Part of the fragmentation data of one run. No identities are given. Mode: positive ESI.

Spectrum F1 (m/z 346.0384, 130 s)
mz = [86.0488,118.0258,127.0219,132.0368,142.0165,187.0190,201.0284,215.0013,229.0104,233.0046];
intensity = [72.85,6.52,6.46,6.58,15.42,100.00,15.23,20.04,34.50,31.13];

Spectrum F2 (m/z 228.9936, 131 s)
mz = [86.0491,125.0080,181.0108,182.0130,228.9921];
intensity = [5.69,10.46,100.00,10.00,11.14];

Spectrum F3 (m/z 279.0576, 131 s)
mz = [83.9993,84.0332,86.0492,116.0111,129.0375,185.0767,208.0612,230.0428,231.0478,256.0459];
intensity = [9.64,23.66,23.38,100.00,54.98,5.42,7.48,29.17,5.11,9.13];

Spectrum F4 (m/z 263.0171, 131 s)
mz = [86.0485,103.0004,116.0110,117.0134,120.0200,121.0233,135.0246,263.0161];
intensity = [3.92,7.09,63.48,6.22,100.00,10.56,4.14,21.55];

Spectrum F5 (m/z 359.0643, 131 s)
mz = [83.9978,86.0490,131.0523,132.0349,183.0268,228.0259,229.0127,242.0387,246.0295,359.0626];
intensity = [18.70,100.00,17.14,24.71,11.70,25.07,18.14,52.20,26.98,15.20];

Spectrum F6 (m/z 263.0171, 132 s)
mz = [86.0494,102.9992,116.0109,117.0134,120.0197,121.0215,135.0246,263.0175];
intensity = [3.04,4.63,72.85,4.33,100.00,7.57,9.36,29.03];

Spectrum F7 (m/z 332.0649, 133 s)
mz = [86.0488,118.0263,142.0521,187.0544,201.0285,215.0376,216.0397,219.0307,220.0336,332.0648];
intensity = [76.32,10.69,8.00,57.23,7.06,74.46,9.83,100.00,9.37,8.14];

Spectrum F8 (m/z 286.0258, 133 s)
mz = [83.9969,86.0484,87.9919,120.0194,197.0350,212.9855,215.0383,216.0373,230.0088,243.0200];
intensity = [40.11,100.00,17.52,25.59,25.05,53.52,71.34,17.60,18.60,73.39];

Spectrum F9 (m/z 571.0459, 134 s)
mz = [86.0496,212.9854,215.0375,230.0051,231.0078,243.0196,314.0254,329.0290,342.0434,571.0431];
intensity = [4.25,4.00,16.81,100.00,9.34,13.29,3.95,7.74,5.83,5.80];

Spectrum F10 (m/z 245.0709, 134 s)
mz = [83.9942,86.0481,87.0516,129.0355,132.0366,154.0119,200.0012,217.0317,226.0151,245.0725];
intensity = [4.51,100.00,13.37,7.64,5.90,5.38,6.77,5.38,4.77,18.49];

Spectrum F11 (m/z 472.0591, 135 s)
mz = [86.0483,155.0049,169.0515,183.0606,302.0311,339.0811,357.0478,367.0618,470.0806,472.0607];
intensity = [38.23,38.21,52.59,32.89,73.58,48.58,38.09,39.33,100.00,48.73];

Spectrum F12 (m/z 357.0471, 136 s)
mz = [83.9974,84.0338,86.0483,102.0004,129.0367,129.9840,147.9866,213.0453,226.0109,339.0447];
intensity = [45.21,23.34,100.00,23.18,66.41,24.12,58.79,17.55,41.70,26.90];

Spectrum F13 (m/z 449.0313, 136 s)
mz = [86.0482,116.0111,120.0191,129.0372,136.0066,143.0457,171.0300,187.0167,279.0027,280.0047];
intensity = [13.75,3.45,4.80,4.08,3.32,8.18,3.73,12.55,100.00,13.06];

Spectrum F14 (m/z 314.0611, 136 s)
mz = [86.0486,98.0432,112.0524,141.0692,155.0412,169.0512,197.0336,201.0270,202.0287,314.0624];
intensity = [22.40,6.52,19.01,7.45,28.47,19.67,36.79,100.00,8.71,22.67];

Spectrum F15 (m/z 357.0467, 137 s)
mz = [83.9980,84.0340,86.0481,101.9994,129.0357,147.9874,201.0272,226.0127,229.0107,243.0194];
intensity = [30.13,31.79,100.00,26.25,42.48,35.38,32.76,27.05,46.22,29.66];

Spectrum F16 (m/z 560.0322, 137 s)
mz = [86.0479,203.0049,217.0147,218.0171,230.9880,330.0480,344.0200,560.0320];
intensity = [6.29,11.63,100.00,8.64,24.90,8.11,10.74,4.05];

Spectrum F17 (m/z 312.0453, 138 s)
mz = [83.0137,86.0475,110.0388,122.0338,139.0527,140.0562,167.0356,195.0187,196.0212,284.0607];
intensity = [7.07,9.77,9.77,13.10,100.00,7.75,61.96,82.91,14.59,9.05];

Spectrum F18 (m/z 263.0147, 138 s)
mz = [102.9992,116.0100,117.0143,120.0190,121.0202,263.0140];
intensity = [5.75,69.53,7.92,100.00,8.29,21.55];

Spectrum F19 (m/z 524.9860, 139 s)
mz = [86.0480,110.0131,129.0365,217.0142,227.0052,244.0126,314.0227,435.9788,506.9853,524.9845];
intensity = [15.98,60.84,5.47,23.07,34.13,5.57,8.35,18.33,5.00,100.00];

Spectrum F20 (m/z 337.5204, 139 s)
mz = [129.9830,136.0069,143.0457,147.0027,171.0285,226.9934,233.0172,244.0126,245.0150,260.9987];
intensity = [16.76,10.65,71.97,18.49,16.63,13.53,18.90,100.00,11.18,14.90];

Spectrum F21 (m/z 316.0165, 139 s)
mz = [103.9970,112.0268,129.0361,183.0362,188.0017,200.0551,229.0448,254.9867,272.0056,273.0095];
intensity = [11.36,14.26,15.41,18.87,22.89,18.75,32.03,12.34,100.00,15.42];

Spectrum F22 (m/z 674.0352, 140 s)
mz = [129.9829,147.0024,226.9938,233.0167,244.0126,245.0146,260.9993,504.0089,505.0116,674.0345];
intensity = [6.14,21.70,5.46,15.14,100.00,11.25,6.98,66.16,17.48,18.46];

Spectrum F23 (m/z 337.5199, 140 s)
mz = [129.9830,136.0070,143.0455,147.0031,171.0290,226.9938,233.0182,244.0123,245.0149,260.9980];
intensity = [14.16,11.58,76.12,17.61,15.15,10.66,15.03,100.00,8.00,12.62];

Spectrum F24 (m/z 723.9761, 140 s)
mz = [120.0176,157.0187,185.0014,216.9778,428.0129,436.9976,438.0005,508.0042,618.9800,723.9765];
intensity = [29.10,20.41,24.76,37.77,27.05,85.94,20.65,19.86,23.00,100.00];

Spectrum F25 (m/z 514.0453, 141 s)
mz = [127.0202,155.0044,169.0503,197.0328,283.9899,302.0272,383.0119,415.0230,416.0259,514.0450];
intensity = [8.02,17.69,13.84,18.29,10.78,11.56,11.00,42.92,7.84,100.00];

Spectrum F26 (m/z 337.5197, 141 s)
mz = [120.0174,129.9816,143.0455,146.9998,166.0032,171.0291,229.0442,244.0116,245.0125,272.0044];
intensity = [31.49,15.75,100.00,13.75,18.27,44.97,23.78,53.37,12.66,19.97];

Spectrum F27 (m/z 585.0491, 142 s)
mz = [86.0481,131.0501,199.0106,226.0094,226.9931,229.0082,242.0336,344.0187,345.0210,585.0493];
intensity = [15.01,7.92,12.40,4.84,11.10,7.50,14.76,100.00,15.45,22.88];

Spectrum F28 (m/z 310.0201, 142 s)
mz = [84.0322,103.9959,104.9976,120.0178,129.0367,147.0374,217.0293,244.0473,245.0160,245.0321];
intensity = [10.38,74.17,8.44,16.53,10.34,15.71,17.04,100.00,12.59,13.71];

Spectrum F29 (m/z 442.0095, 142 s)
mz = [83.9965,86.0477,101.9995,110.0125,116.0098,129.0355,139.9984,203.0031,216.9774,244.9597];
intensity = [76.66,63.77,41.99,93.99,100.00,32.40,35.67,97.66,35.96,48.17];

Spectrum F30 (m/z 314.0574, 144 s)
mz = [86.0475,112.0526,155.0394,169.0481,186.0317,197.0314,201.0249,202.0270,283.9868,314.0566];
intensity = [32.15,27.20,23.68,15.64,11.83,32.03,100.00,10.96,12.05,18.38];

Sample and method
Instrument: maXis
Method: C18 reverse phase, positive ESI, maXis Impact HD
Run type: blank
Project: HMP cultures full set
Repository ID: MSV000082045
